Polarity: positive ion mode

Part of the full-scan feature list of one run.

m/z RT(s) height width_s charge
357.252 877 3.5e1 9 -
421.343 877 6.3e1 38 -
509.473 877 3.5e1 7 -
445.329 878 4.5e1 5 -
578.550 878 3.5e1 7 -
498.396 878 7.3e1 23 -
379.302 878 4.1e1 6 -
484.380 879 9.8e1 43 -
746.549 879 5.1e1 10 -
475.400 879 4.7e1 5 -
600.474 879 3.5e1 7 -
590.541 879 3.3e1 4 -
490.428 879 5.8e1 5 -
465.408 879 5.8e1 3 -
548.494 879 4.2e1 4 1
433.345 879 3.5e1 4 -
141.982 880 7.3e1 29 -
476.410 880 6.1e1 7 -
468.450 880 4.8e1 4 -
453.412 880 4.2e1 4 -
550.523 880 4.0e1 5 -
481.447 880 3.8e1 6 -
410.346 880 7.5e1 3 -
572.444 880 6.5e1 12 -
440.419 880 5.0e1 3 -
349.284 880 3.4e1 5 -
440.348 881 7.7e1 11 -
518.459 881 4.3e1 10 -
790.574 881 4.2e1 13 -
524.497 881 3.9e1 6 -
560.504 881 3.5e1 5 -
480.446 882 7.7e1 13 -
396.330 882 4.7e1 6 -
536.506 882 4.2e1 11 -
394.339 882 3.7e1 3 -
576.533 882 3.4e1 8 -
478.429 882 9.8e1 26 -
542.429 882 6.0e1 4 -
141.922 882 5.5e1 25 -
522.480 882 4.9e1 8 -
566.551 882 4.5e1 8 -
538.516 882 4.5e1 5 1
672.527 882 3.6e1 6 -
584.479 883 5.2e1 6 -
485.387 883 4.5e1 7 -
532.467 883 4.5e1 8 -
600.463 883 4.2e1 4 -
556.439 883 5.7e1 7 -
498.391 883 5.0e1 7 -
428.413 883 4.1e1 5 -
335.266 884 5.8e1 13 -
409.351 884 4.2e1 5 -
628.499 884 4.2e1 10 -
176.955 884 3.7e1 14 -
564.538 884 5.1e1 9 -
508.467 884 5.0e1 6 -
433.337 884 4.6e1 6 -
479.421 884 4.3e1 7 -
144.982 884 4.2e1 25 -
453.425 884 4.0e1 5 -
521.470 884 3.3e1 3 -
637.302 885 6.4e1 10 -
243.881 885 6.2e1 30 -
586.475 885 4.6e1 4 -
190.980 885 3.7e1 10 -
256.261 885 1.3e2 13 -
424.368 885 7.2e1 12 -
421.348 885 5.5e1 9 -
530.457 885 5.4e1 6 -
578.540 885 4.5e1 6 1
448.374 885 4.4e1 3 -
429.310 885 3.9e1 6 -
590.551 885 3.4e1 8 -
540.432 886 4.7e1 5 -
516.446 886 3.9e1 5 -
519.453 886 3.5e1 5 -
366.319 886 5.0e1 9 -
540.442 887 6.7e1 6 -
180.955 887 5.0e1 9 -
436.379 887 4.7e1 13 -
486.393 887 3.9e1 11 -
499.403 887 3.5e1 12 -
515.421 887 4.5e1 3 -
394.343 887 4.1e1 7 -
539.512 887 3.4e1 5 -
223.984 888 5.9e1 5 -
408.353 888 5.7e1 15 -
501.405 888 3.5e1 7 -
410.346 888 6.8e1 5 -
140.996 888 6.5e1 4 -
465.407 888 6.2e1 5 -
508.474 888 5.7e1 3 -
507.461 888 5.1e1 10 -
463.395 888 4.5e1 5 -
433.347 888 4.5e1 7 -
449.374 888 3.6e1 3 -
476.417 889 6.9e1 8 -
600.473 889 5.2e1 5 -
442.434 889 4.3e1 13 -
659.510 889 3.8e1 4 -
190.976 889 3.7e1 4 -
543.445 889 3.7e1 5 -
568.463 889 3.3e1 10 -
438.381 889 8.9e1 5 -
141.980 889 8.0e1 8 -
450.398 889 5.8e1 5 -
502.423 889 4.7e1 9 -
380.327 889 4.3e1 6 -
451.392 889 3.9e1 5 -
489.410 889 3.6e1 10 -
622.610 889 3.5e1 4 -
466.431 890 1.0e2 15 -
556.438 890 6.4e1 3 -
481.442 890 5.8e1 12 -
548.502 890 5.1e1 14 -
139.924 890 5.1e1 9 -
484.484 890 3.5e1 4 -
618.582 890 3.4e1 3 -
482.386 890 7.8e1 5 -
454.368 890 7.1e1 5 -
455.432 890 4.8e1 4 -
437.370 890 4.0e1 6 -
473.366 890 3.6e1 4 -
283.276 891 1.0e2 7 -
498.401 891 6.7e1 10 -
223.987 891 6.1e1 6 -
335.274 891 5.8e1 16 -
421.340 891 5.5e1 9 -
447.353 891 4.3e1 2 -
576.544 891 3.9e1 4 -
142.990 891 3.9e1 13 -
790.591 891 3.6e1 5 -
541.442 891 3.6e1 9 -
528.412 891 9.8e1 13 -
284.908 891 6.3e1 11 -
453.413 891 5.3e1 3 -
588.533 891 4.1e1 14 -
533.466 891 4.0e1 4 -
144.979 892 3.9e1 8 -
672.523 892 3.8e1 6 -
243.883 892 7.9e1 9 -
508.482 892 7.1e1 3 -
598.488 892 5.7e1 8 -
433.340 892 4.9e1 6 -
174.957 892 4.4e1 8 -
121.956 892 3.2e1 5 -
419.338 893 5.5e1 3 -
104.503 893 4.3e1 3 -
582.582 893 3.6e1 6 -
545.472 893 3.6e1 10 -
454.427 893 9.3e1 8 -
570.458 893 8.8e1 4 -
479.430 893 6.1e1 6 -
571.459 893 5.7e1 5 -
488.408 893 4.9e1 9 -
616.480 893 4.8e1 4 -
519.463 893 4.7e1 5 -
142.986 893 3.3e1 3 -
512.408 894 6.1e1 8 -
469.437 894 4.9e1 7 -
503.418 894 4.6e1 5 -
533.476 894 4.6e1 4 -
632.592 894 3.2e1 9 -
492.446 894 9.7e1 15 -
489.405 894 4.7e1 4 -
409.348 894 4.1e1 6 -
503.432 894 3.6e1 3 -
542.441 895 6.3e1 3 -
445.319 895 6.0e1 12 -
524.500 895 5.9e1 10 -
495.458 895 5.1e1 5 -
391.281 895 4.2e1 15 -
357.256 895 3.8e1 14 -
434.351 895 3.5e1 5 -
270.275 895 1.2e2 16 -
604.571 895 4.9e1 7 -
477.409 895 4.6e1 16 -
499.396 895 3.6e1 6 -
541.430 895 3.3e1 4 -
512.511 895 3.3e1 4 -
494.461 896 1.1e2 15 -
523.492 896 4.2e1 5 -
549.495 896 4.0e1 5 -
563.529 896 3.9e1 13 -
448.381 896 3.8e1 4 -
662.633 896 3.2e1 3 -
747.566 896 3.2e1 6 -
634.620 896 3.2e1 10 -
186.976 896 7.5e1 7 -
450.396 896 5.8e1 8 -
543.444 896 5.4e1 8 -
180.953 896 4.6e1 7 -
420.344 896 4.2e1 10 -
703.526 896 3.6e1 15 -
498.498 897 3.6e1 4 -
596.598 897 3.4e1 6 -
566.545 898 5.5e1 6 -
115.964 898 5.2e1 18 -
482.432 898 1.5e2 7 -
550.527 898 6.0e1 9 -
